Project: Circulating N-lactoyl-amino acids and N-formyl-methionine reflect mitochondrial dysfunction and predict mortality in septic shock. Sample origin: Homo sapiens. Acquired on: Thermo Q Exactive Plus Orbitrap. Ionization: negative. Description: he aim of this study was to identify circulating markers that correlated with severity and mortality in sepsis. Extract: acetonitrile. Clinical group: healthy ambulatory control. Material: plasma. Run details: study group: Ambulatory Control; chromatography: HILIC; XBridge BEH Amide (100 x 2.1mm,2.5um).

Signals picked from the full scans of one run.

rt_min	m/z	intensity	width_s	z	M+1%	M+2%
4.64	215.104	3.4e4	11	-	-	-
4.64	352.946	3.2e4	22	-	-	-
4.64	113.061	3.1e4	14	-	-	-
4.64	227.005	2.9e4	8	-	-	-
4.66	151.007	7.6e5	10	1	5	6
4.66	202.109	7.4e5	6	1	10	-
4.66	99.007	6.3e5	19	-	-	-
4.66	181.009	5.8e5	22	-	-	-
4.66	176.093	5.3e5	6	1	7	-
4.66	246.981	4.0e5	17	-	-	-
4.66	94.981	3.4e5	13	-	-	-
4.66	119.017	2.7e5	41	-	-	-
4.66	204.971	2.2e5	22	-	-	-
4.66	100.986	1.9e5	21	-	-	-
4.66	263.013	1.8e5	19	-	-	-
4.66	334.127	1.6e5	5	-	-	-
4.66	173.057	1.6e5	11	-	-	-
4.66	141.067	1.6e5	5	-	-	-
4.66	328.984	1.4e5	17	-	-	-
4.66	182.989	1.2e5	7	-	-	-
4.66	164.978	1.2e5	8	-	-	-
4.66	286.079	1.1e5	5	-	-	-
4.66	198.114	1.1e5	5	-	-	-
4.66	244.032	1.1e5	5	-	-	-
4.66	305.023	1.0e5	18	-	-	-
4.66	286.974	1.0e5	21	-	-	-
4.66	262.955	9.9e4	24	-	-	-
4.66	145.062	7.6e4	6	-	-	-
4.66	185.076	7.6e4	7	-	-	-
4.66	178.072	7.4e4	5	-	-	-
4.66	102.056	7.1e4	7	-	-	-
4.66	217.119	6.6e4	7	-	-	-
4.66	142.996	5.8e4	11	-	-	-
4.66	324.094	5.8e4	8	-	-	-
4.66	332.145	5.1e4	6	-	-	-
4.66	192.088	5.1e4	9	-	-	-
4.66	76.970	5.0e4	12	-	-	-
4.66	154.062	4.8e4	5	-	-	-
4.66	186.077	4.4e4	13	-	-	-
4.66	296.099	4.3e4	9	-	-	-
4.66	144.976	4.1e4	10	-	-	-
4.66	160.007	4.0e4	11	-	-	-
4.66	340.071	3.5e4	5	-	-	-
4.66	299.098	3.5e4	7	-	-	-
4.66	173.957	3.1e4	26	-	-	-
4.66	114.980	3.1e4	19	-	-	-
4.66	152.048	3.0e4	15	-	-	-
4.66	80.012	2.8e4	19	-	-	-
4.66	118.051	2.7e4	6	-	-	-
4.66	128.010	2.7e4	13	-	-	-
4.66	210.077	2.7e4	6	-	-	-
4.66	232.979	2.6e4	17	-	-	-
4.66	122.968	2.5e4	6	-	-	-
4.68	172.958	2.9e5	22	-	-	-
4.68	221.053	1.8e5	10	-	-	-
4.68	216.036	1.3e5	8	-	-	-
4.68	196.994	9.1e4	16	-	-	-
4.68	166.984	7.7e4	52	-	-	-
4.68	270.943	6.1e4	23	-	-	-
4.68	223.050	5.6e4	11	-	-	-
4.68	234.976	5.6e4	29	-	-	-
4.68	326.125	5.0e4	6	-	-	-
4.68	302.948	3.9e4	18	-	-	-
4.68	122.036	3.4e4	34	-	-	-
4.68	209.067	3.2e4	7	-	-	-
4.68	158.046	3.2e4	5	-	-	-
4.68	278.987	2.6e4	23	-	-	-
4.70	321.994	4.7e4	10	-	-	-
4.70	221.951	4.2e4	5	-	-	-
4.70	247.041	3.8e4	8	-	-	-
4.72	239.991	3.5e5	11	-	-	-
4.72	286.017	2.1e5	7	-	-	-
4.72	244.006	1.9e5	11	-	-	-
4.72	226.058	1.8e5	7	-	-	-
4.72	266.014	1.8e5	11	-	-	-
4.72	142.087	1.5e5	6	-	-	-
4.72	368.020	1.4e5	6	-	-	-
4.72	283.078	1.1e5	7	-	-	-
4.72	346.038	9.9e4	6	-	-	-
4.72	225.996	8.1e4	6	-	-	-
4.72	198.001	7.2e4	5	-	-	-
4.72	261.972	7.1e4	5	-	-	-
4.72	428.041	6.0e4	7	-	-	-
4.72	173.093	5.9e4	6	-	-	-
4.72	491.038	5.9e4	5	-	-	-
4.72	326.009	3.7e4	7	-	-	-
4.72	301.991	3.2e4	10	-	-	-
4.72	106.986	3.2e4	14	-	-	-
4.72	176.072	2.4e4	5	-	-	-
4.74	409.035	2.1e5	10	-	-	-
4.74	403.122	1.7e5	6	-	-	-
4.74	267.010	1.4e5	10	-	-	-
4.74	344.073	6.1e4	8	-	-	-
4.74	189.077	5.8e4	5	-	-	-
4.74	504.132	5.1e4	6	-	-	-
4.74	674.077	4.1e4	7	-	-	-
4.74	201.113	4.0e4	10	-	-	-
4.74	425.009	3.3e4	7	-	-	-
4.74	118.005	2.8e4	40	-	-	-
4.76	468.171	4.8e5	5	1	16	-
4.76	262.070	4.1e5	8	1	12	-
4.76	222.135	3.2e5	17	-	-	-
4.76	673.192	2.5e5	6	-	-	-
4.76	336.657	1.3e5	6	2	38	-
4.76	383.123	1.1e5	6	-	-	-
4.76	238.025	7.1e4	8	-	-	-
4.76	795.130	7.1e4	6	-	-	-
4.76	139.021	5.5e4	15	-	-	-
4.76	123.902	5.3e4	31	-	-	-
4.76	135.971	4.5e4	41	-	-	-
4.76	443.046	4.4e4	5	-	-	-
4.76	278.043	4.0e4	7	-	-	-
4.76	650.033	3.6e4	7	-	-	-
4.76	199.072	3.0e4	5	-	-	-
4.76	123.020	3.0e4	40	-	-	-
4.76	139.081	2.7e4	5	-	-	-
4.78	385.088	6.4e5	7	1	16	-
4.78	403.027	3.7e5	8	1	10	-
4.78	608.048	3.6e5	7	1	19	-
4.78	214.102	2.9e5	6	-	-	-
4.78	111.031	2.6e5	11	-	-	-
4.78	590.109	2.5e5	7	1	20	-
4.78	112.015	2.4e5	9	-	-	-
4.78	122.000	1.9e5	6	-	-	-
4.78	322.065	1.6e5	7	-	-	-
4.78	140.023	1.5e5	11	-	-	-
4.78	241.988	1.2e5	11	-	-	-
4.78	166.003	1.1e5	7	-	-	-
4.78	202.049	1.0e5	10	-	-	-
4.78	305.039	9.6e4	6	-	-	-
4.78	163.040	8.3e4	8	-	-	-
4.78	294.993	7.4e4	11	-	-	-
4.78	106.044	6.2e4	8	-	-	-
4.78	107.050	5.9e4	5	-	-	-
4.78	181.064	5.8e4	6	-	-	-
4.78	467.091	5.6e4	7	-	-	-
4.78	606.083	5.3e4	6	-	-	-
4.78	180.700	5.2e4	8	-	-	-
4.78	447.009	5.1e4	7	-	-	-
4.78	183.378	5.0e4	8	-	-	-
4.78	213.096	4.5e4	7	-	-	-
4.78	570.092	4.4e4	6	-	-	-
4.78	588.144	4.3e4	5	-	-	-
4.78	119.050	3.4e4	6	-	-	-
4.78	93.035	3.2e4	5	-	-	-
4.78	460.986	3.2e4	6	-	-	-
4.78	166.013	3.1e4	9	-	-	-
4.78	158.939	2.8e4	26	-	-	-
4.80	797.096	4.4e5	7	1	27	7
4.80	445.012	1.5e5	10	-	-	-
4.80	360.130	1.4e5	7	-	-	-
4.80	283.030	1.1e5	17	-	-	-
4.80	813.070	9.6e4	7	-	-	-
4.80	281.957	9.1e4	8	-	-	-
4.80	401.062	6.9e4	6	-	-	-
4.80	407.070	6.1e4	7	-	-	-
4.80	361.007	4.9e4	13	-	-	-
4.80	472.031	3.4e4	7	-	-	-
4.80	282.033	3.2e4	7	-	-	-
4.80	277.074	3.2e4	13	-	-	-
4.80	280.084	2.6e4	7	-	-	-
4.80	240.022	2.5e4	7	-	-	-
4.82	75.009	6.1e5	12	-	-	-
4.82	264.035	5.1e5	12	-	-	-
4.82	182.039	4.3e5	12	-	-	-
4.82	469.056	1.6e5	10	-	-	-
4.82	217.083	5.7e4	6	-	-	-
4.82	672.113	2.8e4	7	-	-	-
4.84	534.050	5.5e5	4	-	-	-
4.84	194.906	2.1e5	15	-	-	-
4.84	182.045	1.1e5	11	-	-	-
4.84	182.059	9.2e4	6	-	-	-
4.84	116.085	7.7e4	5	-	-	-
4.84	182.008	5.8e4	8	-	-	-
4.84	171.066	5.6e4	7	-	-	-
4.84	115.921	5.3e4	9	-	-	-
4.84	233.155	3.0e4	39	-	-	-
4.86	476.025	5.9e5	4	-	-	-
4.86	145.014	3.6e5	17	-	-	-
4.86	339.092	3.5e5	7	1	10	-
4.86	134.028	2.9e5	7	-	-	-
4.86	623.022	1.9e5	5	-	-	-
4.86	296.135	1.4e5	6	-	-	-
4.86	156.064	1.2e5	7	-	-	-
4.86	351.011	1.1e5	4	-	-	-
4.86	345.003	1.1e5	5	-	-	-
4.86	333.057	8.5e4	7	-	-	-
4.86	327.063	8.4e4	7	-	-	-
4.86	601.040	8.1e4	6	-	-	-
4.86	331.024	7.7e4	5	-	-	-
4.86	411.031	7.6e4	4	-	-	-
4.86	189.088	7.4e4	5	-	-	-
4.86	346.966	7.2e4	5	-	-	-
4.86	299.968	6.1e4	12	-	-	-
4.86	386.988	6.0e4	7	-	-	-
4.86	133.051	5.4e4	4	-	-	-
4.86	214.049	4.5e4	5	-	-	-
4.86	195.905	3.0e4	14	-	-	-
4.88	307.047	6.4e5	6	-	-	-
4.88	198.075	4.7e5	7	-	-	-
4.88	74.025	2.4e5	13	-	-	-
4.88	144.066	2.2e5	7	-	-	-
4.88	579.058	7.5e4	5	-	-	-
4.88	379.069	6.6e4	11	-	-	-
4.88	207.990	5.2e4	7	-	-	-
4.88	200.969	5.1e4	7	-	-	-
4.88	136.007	4.9e4	6	-	-	-
4.88	837.007	4.8e4	5	-	-	-
4.88	122.024	4.7e4	7	-	-	-
4.88	181.060	4.1e4	5	-	-	-
4.88	84.046	4.0e4	8	-	-	-
4.88	284.268	4.0e4	19	-	-	-
4.88	80.965	3.4e4	6	-	-	-
4.88	99.926	3.2e4	15	-	-	-
4.88	638.996	3.0e4	6	-	-	-
4.88	727.967	3.0e4	5	-	-	-
4.90	521.033	6.9e5	5	-	-	-
4.90	499.051	5.5e5	6	-	-	-
4.90	103.040	5.4e5	42	-	-	-
4.90	134.895	4.8e5	6	-	-	-
4.90	543.015	4.0e5	6	-	-	-
4.90	227.961	3.3e5	6	-	-	-
4.90	124.004	2.7e5	5	-	-	-
4.90	257.078	2.1e5	5	-	-	-
4.90	646.048	1.7e5	5	-	-	-
4.90	668.030	1.6e5	5	-	-	-
4.90	396.019	1.5e5	6	-	-	-
4.90	124.013	1.4e5	7	-	-	-
4.90	345.097	1.3e5	5	-	-	-
4.90	793.045	1.2e5	5	-	-	-
4.90	353.007	1.1e5	8	-	-	-
4.90	523.028	1.1e5	5	-	-	-
4.90	349.125	8.9e4	9	-	-	-
4.90	815.026	8.0e4	5	-	-	-
4.90	580.971	7.3e4	6	-	-	-
4.90	558.989	7.0e4	5	-	-	-
4.90	545.011	6.9e4	5	-	-	-
4.90	334.095	6.5e4	7	-	-	-
4.90	397.116	6.4e4	9	-	-	-
4.90	189.040	6.4e4	9	-	-	-
4.90	156.001	5.5e4	49	-	-	-
4.90	288.975	4.0e4	6	-	-	-
4.90	94.005	3.6e4	46	-	-	-
4.90	215.015	3.1e4	42	-	-	-
4.90	138.020	3.1e4	28	-	-	-
4.92	418.001	5.4e5	7	1	9	15
4.92	124.002	5.1e5	11	-	-	-
4.92	286.978	3.7e5	7	-	-	-
4.92	97.041	3.1e5	134	-	-	-
4.92	275.032	2.8e5	7	-	-	-
4.92	156.053	2.2e5	14	-	-	-
4.92	136.892	1.5e5	7	-	-	-
4.92	285.095	1.4e5	7	-	-	-
4.92	482.124	1.2e5	5	-	-	-
4.92	150.017	9.7e4	7	-	-	-
4.92	338.109	9.2e4	8	-	-	-
4.92	124.053	8.7e4	7	-	-	-
4.92	175.018	8.3e4	7	-	-	-
4.92	174.077	6.9e4	6	-	-	-
4.92	124.015	6.9e4	7	-	-	-
4.92	302.000	6.5e4	5	-	-	-
4.92	310.009	5.7e4	5	-	-	-
4.92	343.995	5.3e4	12	-	-	-
4.92	408.045	5.0e4	5	-	-	-
4.92	316.045	4.5e4	8	-	-	-
4.92	116.115	4.0e4	8	-	-	-
4.92	132.057	2.5e4	18	-	-	-
4.94	164.000	2.6e5	9	-	-	-
4.94	185.057	1.6e5	7	-	-	-
4.94	334.081	1.6e5	8	-	-	-
4.94	357.110	1.0e5	5	-	-	-
4.94	297.972	9.8e4	6	-	-	-
4.94	310.997	9.7e4	7	-	-	-
4.94	433.974	8.8e4	6	-	-	-
4.94	190.052	8.5e4	6	-	-	-
4.94	328.963	5.3e4	7	-	-	-
4.94	145.050	5.2e4	13	-	-	-
4.94	141.022	5.2e4	8	-	-	-
4.94	297.014	4.7e4	6	-	-	-
4.94	135.895	4.0e4	8	-	-	-
4.94	114.936	3.2e4	15	-	-	-
4.94	558.029	3.1e4	6	-	-	-
4.94	364.092	3.1e4	6	-	-	-
4.96	169.062	4.8e5	9	-	-	-
4.96	181.966	3.1e5	9	-	-	-
4.96	255.087	2.8e5	6	1	14	-
4.96	208.985	1.6e5	6	-	-	-
4.96	192.029	1.6e5	12	-	-	-
4.96	112.040	1.2e5	12	-	-	-
4.96	298.160	1.1e5	16	-	-	-
4.96	98.967	8.1e4	6	-	-	-
4.96	246.003	7.9e4	8	-	-	-
4.96	194.026	6.4e4	9	-	-	-
4.96	141.011	5.3e4	40	-	-	-
4.96	435.010	5.0e4	7	-	-	-
4.98	181.009	2.1e5	13	-	-	-
4.98	293.069	2.1e5	5	-	-	-
4.98	183.963	9.4e4	7	-	-	-
4.98	158.119	8.3e4	5	-	-	-
4.98	142.997	6.2e4	9	-	-	-
4.98	158.989	4.5e4	24	-	-	-
4.98	104.007	3.3e4	24	-	-	-
5.00	245.043	3.2e5	8	-	-	-
5.00	116.973	2.8e5	6	-	-	-
5.00	299.089	1.7e5	5	-	-	-
5.00	326.109	1.3e5	14	-	-	-
5.00	247.040	1.2e5	6	-	-	-
5.02	90.019	7.0e5	5	-	-	-
5.02	264.035	2.7e5	8	-	-	-
5.02	288.014	2.5e5	7	-	-	-
5.02	193.017	1.1e5	7	-	-	-
5.02	210.075	1.1e5	5	-	-	-
5.02	332.129	1.0e5	10	-	-	-
5.02	210.038	9.6e4	11	-	-	-
5.02	118.970	9.6e4	6	-	-	-
5.02	263.012	8.1e4	9	-	-	-
5.02	191.013	7.0e4	7	-	-	-
5.02	213.113	6.2e4	6	-	-	-
5.02	122.025	5.1e4	5	-	-	-
5.04	180.034	6.5e5	9	-	-	-
5.04	278.062	5.1e5	5	-	-	-
5.04	314.155	3.0e5	6	-	-	-
5.04	202.072	2.7e5	5	-	-	-
5.04	360.097	2.5e5	8	-	-	-
5.04	73.020	2.2e5	5	-	-	-
5.04	115.053	2.2e5	6	-	-	-
5.04	326.146	1.5e5	7	-	-	-
5.04	160.062	1.2e5	8	-	-	-
5.04	209.067	8.1e4	8	-	-	-
5.06	75.000	7.2e5	3	-	-	-
5.06	125.007	6.7e5	8	-	-	-
5.06	75.009	6.6e5	12	-	-	-
5.06	287.052	6.4e5	5	-	-	-
5.06	370.182	5.9e5	10	-	-	-
5.06	291.103	5.6e5	10	-	-	-
5.06	187.072	5.0e5	5	-	-	-
5.06	253.080	3.9e5	6	-	-	-
5.06	132.067	3.6e5	6	-	-	-
5.06	308.135	3.3e5	6	-	-	-
5.06	111.020	3.3e5	7	-	-	-
5.06	173.093	3.2e5	6	-	-	-
5.06	125.004	2.8e5	8	-	-	-
5.06	359.177	2.2e5	5	-	-	-
5.06	309.088	2.2e5	7	-	-	-
5.06	353.157	2.2e5	5	-	-	-
5.06	332.166	2.1e5	7	-	-	-
5.06	217.048	1.9e5	7	-	-	-
5.06	217.019	1.6e5	7	-	-	-
5.06	178.072	1.0e5	19	-	-	-
5.06	334.127	1.0e5	13	-	-	-
5.06	172.098	8.3e4	7	-	-	-
5.06	81.953	7.4e4	3	-	-	-
5.06	106.981	7.0e4	5	-	-	-
5.06	324.094	5.3e4	6	-	-	-
5.08	285.083	5.8e5	12	1	17	-
5.08	364.162	5.6e5	8	1	26	-
5.08	275.108	5.2e5	12	-	-	-
5.08	115.040	4.8e5	16	-	-	-
5.08	356.158	3.8e5	5	-	-	-
5.08	296.135	2.6e5	7	-	-	-
5.08	302.155	2.6e5	7	-	-	-
5.08	219.046	2.5e5	10	-	-	-
5.08	270.092	2.4e5	10	-	-	-
5.08	84.009	2.1e5	14	-	-	-
5.08	381.150	1.8e5	15	-	-	-
5.08	96.009	1.7e5	77	-	-	-
5.08	313.115	1.5e5	9	-	-	-
5.08	340.071	1.4e5	8	-	-	-
5.08	292.140	1.3e5	14	-	-	-
5.08	108.030	9.9e4	9	-	-	-
5.08	132.020	8.2e4	13	-	-	-
5.10	242.052	7.6e5	19	-	-	-
5.10	225.061	4.8e5	13	-	-	-
5.10	278.118	4.4e5	12	-	-	-
5.10	227.079	2.8e5	13	-	-	-
5.10	225.054	2.5e5	17	-	-	-
5.10	112.017	2.5e5	6	-	-	-
5.10	86.052	2.3e5	12	-	-	-
5.10	88.004	2.1e5	14	-	-	-
5.10	264.072	1.9e5	10	-	-	-
5.10	199.098	1.8e5	6	-	-	-
5.10	201.113	1.7e5	3	-	-	-
5.10	204.051	1.3e5	16	-	-	-
5.10	134.046	1.1e5	6	-	-	-
5.10	156.067	1.0e5	14	-	-	-
5.10	346.091	1.0e5	14	-	-	-
5.10	235.020	9.3e4	12	-	-	-
5.10	316.134	8.4e4	8	-	-	-
5.10	204.970	6.2e4	9	-	-	-
5.12	305.119	5.9e5	6	-	-	-
5.12	299.098	5.4e5	6	-	-	-
5.12	325.135	4.2e5	6	-	-	-
5.12	237.092	4.2e5	10	-	-	-
5.12	127.001	3.8e5	14	-	-	-
5.12	133.051	2.8e5	6	-	-	-
5.12	321.080	2.3e5	15	-	-	-
5.12	312.094	2.3e5	9	-	-	-
5.12	371.126	2.3e5	13	-	-	-
5.12	318.114	2.3e5	8	-	-	-
5.12	215.047	1.9e5	15	-	-	-
